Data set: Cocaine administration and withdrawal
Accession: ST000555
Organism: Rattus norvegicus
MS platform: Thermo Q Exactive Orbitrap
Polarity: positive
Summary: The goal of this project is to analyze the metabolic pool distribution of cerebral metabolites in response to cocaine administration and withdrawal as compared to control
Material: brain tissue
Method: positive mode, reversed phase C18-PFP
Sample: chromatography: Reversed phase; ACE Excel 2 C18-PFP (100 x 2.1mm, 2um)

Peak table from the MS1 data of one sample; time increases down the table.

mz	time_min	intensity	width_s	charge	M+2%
724.1	2.59	6.3e4	3	-	-
316.0	2.59	6.1e4	4	-	-
622.9	2.59	5.9e4	3	1	-
373.1	2.59	5.7e4	2	-	-
768.0	2.59	5.6e4	2	1	-
445.8	2.59	5.3e4	2	-	-
614.8	2.59	5.0e4	3	1	-
616.9	2.59	4.9e4	2	-	-
637.6	2.59	4.9e4	3	-	-
560.3	2.59	4.4e4	5	-	-
774.7	2.59	4.2e4	3	1	-
594.1	2.59	4.2e4	3	-	-
245.0	2.59	4.2e4	3	-	-
684.9	2.59	3.5e4	3	-	-
667.9	2.59	3.5e4	3	-	-
602.0	2.59	3.4e4	10	-	-
605.1	2.59	3.2e4	3	-	-
603.8	2.59	3.1e4	4	-	-
407.2	2.59	3.0e4	4	-	-
593.0	2.60	6.5e4	4	-	-
545.6	2.60	4.4e4	2	-	-
444.0	2.60	3.6e4	3	-	-
456.5	2.60	3.3e4	4	-	-
545.2	2.61	4.4e4	4	-	-
341.3	2.61	4.4e4	3	-	-
315.3	2.61	4.0e4	5	-	-
776.7	2.61	3.6e4	3	-	-
670.1	2.61	3.3e4	3	-	-
333.6	2.61	3.2e4	3	-	-
512.4	2.61	3.1e4	2	-	-
217.2	2.61	1.3e5	2	-	-
531.5	2.61	1.2e5	2	-	-
524.0	2.61	7.6e4	7	-	-
584.4	2.61	4.5e4	4	1	25
318.2	2.61	4.1e4	3	-	-
319.3	2.61	3.5e4	4	-	-
701.7	2.61	3.0e4	3	1	-
481.0	2.62	1.1e5	2	1	-
399.2	2.62	1.0e5	3	-	-
195.1	2.62	9.8e4	7	-	-
648.4	2.62	5.0e4	2	-	-
131.2	2.62	4.4e4	7	-	-
908.7	2.62	4.1e4	3	-	-
218.1	2.62	3.9e4	3	-	-
721.1	2.62	3.7e4	5	-	-
213.1	2.62	3.4e4	5	-	-
291.2	2.62	3.2e4	2	-	-
305.2	2.62	3.1e4	3	-	-
400.9	2.63	1.1e5	3	-	-
432.4	2.63	8.5e4	2	-	-
947.6	2.63	7.7e4	2	1	-
763.8	2.63	4.4e4	3	1	-
424.2	2.63	3.2e4	4	-	-
755.6	2.63	8.7e4	4	-	-
242.4	2.63	3.9e4	3	-	-
486.2	2.63	3.9e4	4	-	-
502.6	2.63	3.5e4	2	-	-
754.7	2.63	3.4e4	5	-	-
755.2	2.64	1.1e5	4	1	-
663.5	2.64	6.0e4	2	-	-
158.2	2.64	4.9e4	3	-	-
333.1	2.64	4.8e4	3	-	-
510.2	2.64	3.4e4	3	-	-
453.8	2.65	9.0e4	3	-	-
566.3	2.65	5.2e4	5	-	-
514.8	2.65	5.0e4	3	1	-
817.1	2.65	4.6e4	3	-	-
816.5	2.65	3.4e4	5	-	-
428.1	2.65	3.1e4	3	-	-
400.1	2.65	1.1e5	4	-	-
600.1	2.65	6.7e4	2	-	-
311.2	2.65	5.6e4	2	-	-
900.5	2.65	4.0e4	3	-	-
712.4	2.65	3.7e4	3	-	-
899.7	2.65	3.2e4	6	-	-
587.5	2.66	5.2e4	3	-	-
775.7	2.66	4.3e4	2	-	-
327.3	2.66	3.8e4	2	-	-
721.8	2.66	3.6e4	3	-	-
427.1	2.67	1.4e5	2	-	-
966.4	2.67	8.8e4	2	-	-
557.5	2.67	4.3e4	3	-	-
671.5	2.67	4.1e4	4	-	-
467.5	2.67	3.5e4	2	-	-
195.9	2.67	1.1e5	8	-	-
295.2	2.67	8.2e4	2	1	18
209.1	2.67	7.2e4	3	-	-
526.5	2.67	5.8e4	3	1	-
872.2	2.67	3.8e4	4	-	-
717.0	2.67	3.4e4	3	-	-
210.1	2.67	3.1e4	8	-	-
691.8	2.67	3.1e4	3	-	-
853.1	2.68	1.1e5	3	1	-
784.6	2.68	7.4e4	3	1	-
375.2	2.68	7.4e4	2	-	-
502.3	2.68	7.3e4	2	-	-
511.3	2.68	3.6e4	3	-	-
903.5	2.68	3.4e4	3	-	-
834.7	2.69	7.1e4	2	1	-
756.9	2.69	6.5e4	3	1	-
765.2	2.69	5.1e4	3	-	-
558.0	2.69	3.1e4	6	-	-
758.4	2.69	3.1e4	3	-	-
488.6	2.70	1.3e5	3	1	-
651.1	2.70	1.0e5	4	1	-
752.1	2.70	7.9e4	2	-	-
403.2	2.70	4.6e4	2	-	-
625.9	2.70	4.2e4	3	-	-
273.2	2.70	3.4e4	5	-	-
97.9	2.70	3.3e4	30	-	-
248.2	2.70	3.2e4	5	-	-
751.4	2.71	1.2e5	2	-	-
530.0	2.71	3.0e4	3	-	-
674.3	2.71	9.3e4	2	-	-
719.0	2.71	5.1e4	3	-	-
177.1	2.71	3.8e4	6	-	-
761.4	2.71	3.6e4	3	-	-
262.1	2.71	3.4e4	4	-	-
657.6	2.72	7.3e4	3	-	-
539.6	2.72	7.2e4	2	-	-
212.2	2.72	5.8e4	3	-	-
450.0	2.72	5.0e4	2	-	-
429.9	2.72	4.4e4	2	-	-
460.6	2.72	3.9e4	4	-	-
644.5	2.72	3.8e4	3	-	-
598.2	2.73	8.8e4	3	-	-
932.0	2.73	7.8e4	2	-	-
611.3	2.73	7.6e4	2	1	-
725.6	2.73	4.7e4	3	1	-
770.4	2.73	4.4e4	2	-	-
877.5	2.73	3.6e4	2	-	-
243.1	2.73	9.1e4	4	1	-
724.4	2.73	5.3e4	3	-	-
705.0	2.73	5.2e4	5	-	-
856.0	2.73	5.1e4	2	-	-
739.4	2.73	4.8e4	2	-	-
622.1	2.73	3.4e4	2	1	-
845.0	2.73	3.2e4	5	-	-
593.3	2.73	3.1e4	2	-	-
350.9	2.74	1.0e5	2	-	-
156.2	2.74	1.0e5	2	-	-
722.4	2.74	6.6e4	4	1	-
367.0	2.74	6.2e4	3	-	-
343.2	2.74	5.4e4	4	-	-
183.1	2.74	5.1e4	17	-	-
801.7	2.74	5.1e4	3	-	-
386.3	2.74	4.4e4	3	-	-
233.2	2.74	4.3e4	2	-	-
381.5	2.74	4.3e4	3	-	-
331.0	2.74	3.8e4	5	-	-
510.8	2.74	3.7e4	2	-	-
317.1	2.74	3.7e4	2	-	-
347.3	2.74	3.4e4	4	-	-
973.5	2.74	3.3e4	2	-	-
348.0	2.75	1.1e5	2	1	-
466.3	2.75	9.2e4	2	-	-
526.2	2.75	7.7e4	2	-	-
333.4	2.75	5.3e4	3	-	-
659.7	2.75	4.8e4	3	-	-
345.2	2.75	4.7e4	2	-	-
975.7	2.75	4.5e4	2	1	-
905.7	2.75	3.8e4	3	-	-
346.1	2.75	3.6e4	3	-	-
822.8	2.75	3.5e4	2	-	-
919.9	2.75	3.3e4	2	-	-
865.4	2.75	8.3e4	2	1	-
994.5	2.75	7.0e4	2	1	-
940.4	2.75	6.2e4	3	-	-
350.1	2.75	6.1e4	4	-	-
958.6	2.75	5.5e4	4	1	-
224.2	2.75	4.8e4	12	-	-
859.1	2.75	4.2e4	4	-	-
736.3	2.76	7.3e4	3	-	-
747.1	2.76	5.3e4	3	1	-
939.3	2.76	5.3e4	4	-	-
907.1	2.76	4.8e4	2	1	-
914.4	2.76	4.4e4	1	-	-
901.9	2.76	4.3e4	2	-	-
578.0	2.76	3.8e4	4	-	-
573.4	2.76	3.4e4	4	-	-
773.4	2.76	3.2e4	2	-	-
643.9	2.76	3.2e4	7	-	-
370.9	2.76	3.1e4	5	-	-
883.0	2.76	3.1e4	10	-	-
661.6	2.76	3.0e4	4	-	-
438.0	2.77	1.1e5	3	1	-
152.2	2.77	5.5e4	6	-	-
716.7	2.77	4.2e4	3	-	-
838.7	2.77	3.9e4	2	-	-
551.4	2.77	3.8e4	6	-	-
568.2	2.77	3.5e4	3	-	-
565.5	2.77	3.3e4	5	-	-
712.0	2.77	3.3e4	3	-	-
760.9	2.77	3.1e4	3	1	-
692.9	2.77	5.5e4	3	-	-
554.4	2.77	4.9e4	2	-	-
665.7	2.77	4.6e4	6	1	-
267.2	2.77	4.3e4	4	-	-
731.1	2.77	3.9e4	2	-	-
855.7	2.77	3.7e4	2	1	-
577.6	2.77	3.4e4	8	-	-
882.3	2.77	3.3e4	3	-	-
815.2	2.78	1.3e5	2	1	-
652.3	2.78	1.2e5	2	-	-
660.2	2.78	9.9e4	3	-	-
672.7	2.78	7.1e4	2	-	-
496.3	2.78	6.4e4	3	-	-
647.9	2.78	5.0e4	2	-	-
680.6	2.78	4.4e4	3	-	-
396.6	2.78	3.7e4	3	-	-
407.2	2.78	3.6e4	4	-	-
667.5	2.78	3.4e4	3	-	-
149.1	2.79	9.6e4	9	-	-
741.1	2.79	5.8e4	2	1	-
792.2	2.79	5.2e4	7	-	-
373.3	2.79	3.5e4	3	-	-
339.3	2.79	3.3e4	2	-	-
759.5	2.79	3.3e4	4	-	-
618.5	2.79	8.6e4	2	-	-
824.5	2.79	7.2e4	2	-	-
744.1	2.79	5.6e4	4	-	-
332.1	2.79	4.7e4	6	-	-
851.4	2.79	3.8e4	8	-	-
756.2	2.79	3.5e4	3	-	-
646.4	2.79	3.4e4	6	-	-
96.0	2.80	1.5e5	5	-	-
550.3	2.80	1.2e5	4	-	-
301.3	2.80	5.2e4	4	-	-
334.2	2.80	4.4e4	3	-	-
302.3	2.80	4.1e4	2	-	-
928.3	2.81	8.0e4	2	-	-
323.2	2.81	7.5e4	2	1	-
742.9	2.81	7.2e4	2	-	-
752.9	2.81	5.3e4	6	-	-
684.3	2.81	3.4e4	4	-	-
510.9	2.81	3.3e4	5	-	-
531.8	2.81	3.0e4	3	-	-
161.0	2.81	7.2e4	2	-	-
593.6	2.81	5.7e4	3	-	-
619.5	2.81	5.6e4	2	-	-
494.1	2.81	4.8e4	2	-	-
602.6	2.81	4.4e4	3	-	-
745.1	2.81	4.0e4	4	1	-
697.4	2.81	3.7e4	6	-	-
178.1	2.82	1.5e5	2	1	-
563.6	2.82	1.4e5	3	-	-
751.1	2.82	9.9e4	3	-	-
536.0	2.82	7.4e4	6	1	-
521.9	2.82	5.9e4	3	-	-
451.1	2.82	5.8e4	3	-	-
630.1	2.82	5.5e4	3	-	-
321.3	2.82	5.3e4	2	-	-
643.2	2.82	5.2e4	3	-	-
753.7	2.82	5.1e4	3	-	-
731.5	2.82	4.4e4	3	-	-
755.2	2.82	4.1e4	4	-	-
998.2	2.82	3.7e4	3	-	-
780.2	2.82	3.7e4	6	-	-
492.1	2.83	1.5e5	3	-	-
985.5	2.83	6.8e4	4	-	-
393.4	2.83	5.8e4	3	1	-
803.3	2.83	5.6e4	3	-	-
600.6	2.83	4.8e4	3	-	-
371.2	2.83	4.8e4	2	-	-
714.4	2.83	4.5e4	3	-	-
618.2	2.83	4.3e4	2	-	-
664.6	2.83	3.9e4	2	-	-
454.5	2.83	5.2e4	4	-	-
402.2	2.83	4.3e4	2	-	-
257.2	2.83	4.1e4	3	-	-
982.8	2.83	4.0e4	5	-	-
714.9	2.83	3.1e4	5	-	-
727.3	2.84	1.3e5	2	1	11
655.7	2.84	1.3e5	3	-	-
545.9	2.84	8.6e4	2	-	-
574.7	2.84	8.0e4	4	1	-
761.9	2.84	8.0e4	2	-	-
561.3	2.84	7.2e4	2	1	-
651.8	2.84	7.0e4	3	-	-
340.3	2.84	6.6e4	3	-	-
835.6	2.84	5.8e4	9	-	-
873.6	2.84	5.7e4	4	-	-
486.4	2.84	5.5e4	3	-	-
762.5	2.84	4.6e4	3	1	-
768.4	2.84	4.6e4	4	-	-
979.5	2.84	4.1e4	5	1	-
749.1	2.84	3.8e4	4	-	-
596.0	2.84	3.3e4	8	-	-
636.1	2.84	3.2e4	3	-	-
756.6	2.84	3.2e4	3	-	-
896.2	2.84	3.1e4	4	-	-
757.5	2.84	3.1e4	6	-	-
638.4	2.84	3.0e4	2	-	-
524.0	2.85	7.7e4	2	-	-
454.3	2.85	6.5e4	2	-	-
561.1	2.85	6.3e4	3	1	-
874.1	2.85	5.4e4	2	-	-
950.5	2.85	5.1e4	3	-	-
767.8	2.85	4.7e4	2	-	-
733.3	2.85	4.0e4	5	-	-
440.4	2.85	4.0e4	2	-	-
879.7	2.85	3.3e4	2	-	-
698.4	2.85	1.1e5	3	1	-
216.0	2.85	6.1e4	3	-	-
610.1	2.85	6.0e4	5	-	-
693.9	2.85	5.4e4	3	-	-
538.5	2.85	5.3e4	5	1	-
647.6	2.85	3.8e4	3	-	-
813.8	2.85	3.7e4	5	-	-
606.2	2.85	3.3e4	3	-	-
812.6	2.85	3.1e4	2	-	-
496.3	2.85	3.1e4	2	-	-
237.2	2.85	3.1e4	4	-	-
271.2	2.86	6.5e4	2	1	-
615.1	2.86	5.5e4	3	-	-
660.9	2.86	5.4e4	5	-	-
709.7	2.86	4.4e4	5	-	-
813.4	2.86	3.3e4	3	-	-
339.2	2.87	1.2e5	2	-	-
852.7	2.87	7.3e4	3	-	-
806.0	2.87	6.4e4	4	-	-
776.0	2.87	5.2e4	2	-	-
775.0	2.87	4.6e4	2	-	-
881.0	2.87	3.7e4	3	-	-
267.3	2.87	3.6e4	3	-	-
637.7	2.87	3.4e4	3	-	-
239.4	2.87	3.1e4	3	-	-
860.1	2.87	1.2e5	3	-	-
399.3	2.87	7.5e4	3	1	-
532.6	2.87	6.2e4	5	-	-
891.1	2.87	5.0e4	4	-	-
958.2	2.87	4.4e4	3	-	-
461.9	2.87	4.0e4	5	-	-
769.6	2.87	4.0e4	2	-	-
484.8	2.87	3.9e4	4	-	-
872.3	2.87	3.5e4	3	-	-
436.6	2.87	3.4e4	3	-	-
488.2	2.87	3.1e4	4	-	-
890.5	2.88	6.4e4	3	-	-
718.1	2.88	5.1e4	4	-	-
630.4	2.88	4.7e4	2	1	-
437.7	2.88	4.6e4	3	-	-
822.9	2.88	3.5e4	4	-	-
445.1	2.89	1.3e5	2	1	-
829.5	2.89	1.2e5	3	1	-
636.8	2.89	5.9e4	4	-	-
835.2	2.89	4.7e4	3	-	-
728.8	2.89	4.7e4	4	-	-
867.7	2.89	4.7e4	4	1	-
671.2	2.89	4.0e4	5	-	-
281.3	2.89	3.8e4	3	-	-
981.7	2.89	3.6e4	3	-	-
305.3	2.89	3.3e4	5	-	-
668.0	2.89	3.2e4	4	-	-
236.0	2.90	1.2e5	2	-	-
651.4	2.90	9.3e4	5	-	-
505.8	2.90	4.4e4	5	-	-
730.3	2.90	4.3e4	3	-	-
314.2	2.90	4.3e4	2	-	-
797.5	2.90	4.2e4	3	-	-
605.7	2.90	7.9e4	2	-	-
888.3	2.90	7.3e4	3	1	-
658.1	2.90	5.2e4	4	-	-
831.2	2.90	4.3e4	2	-	-
802.1	2.90	4.3e4	2	-	-
547.3	2.90	4.2e4	3	1	-
666.8	2.91	1.3e5	3	1	-
529.1	2.91	1.1e5	2	-	-
670.0	2.91	9.1e4	4	-	-
760.6	2.91	9.0e4	3	-	-
669.1	2.91	7.1e4	3	-	-
888.6	2.91	5.9e4	2	-	-
645.9	2.91	5.7e4	5	1	-
518.9	2.91	5.6e4	3	-	-
665.1	2.91	5.1e4	4	-	-
456.8	2.91	4.9e4	4	-	-
777.5	2.91	4.6e4	3	1	-
713.7	2.91	3.9e4	3	-	-
879.4	2.91	3.3e4	3	-	-
936.6	2.91	3.2e4	4	-	-
90.2	2.92	1.4e5	170	-	-
822.2	2.92	9.9e4	4	1	-
468.5	2.92	9.8e4	4	-	-
469.0	2.92	9.7e4	4	-	-
807.0	2.92	7.5e4	3	-	-
500.8	2.92	7.3e4	3	-	-
794.9	2.92	6.3e4	2	-	-
849.5	2.92	5.4e4	4	-	-
545.5	2.92	5.3e4	6	-	-
687.9	2.92	5.2e4	3	-	-
131.2	2.92	4.6e4	13	-	-
843.4	2.92	4.5e4	4	-	-
653.4	2.92	4.4e4	7	-	-
645.2	2.92	4.2e4	2	-	-
628.0	2.92	4.1e4	4	-	-
991.7	2.92	4.1e4	8	1	-
837.7	2.92	4.0e4	4	-	-
742.5	2.92	3.9e4	4	-	-
537.7	2.92	3.8e4	4	-	-
418.3	2.92	3.2e4	3	-	-
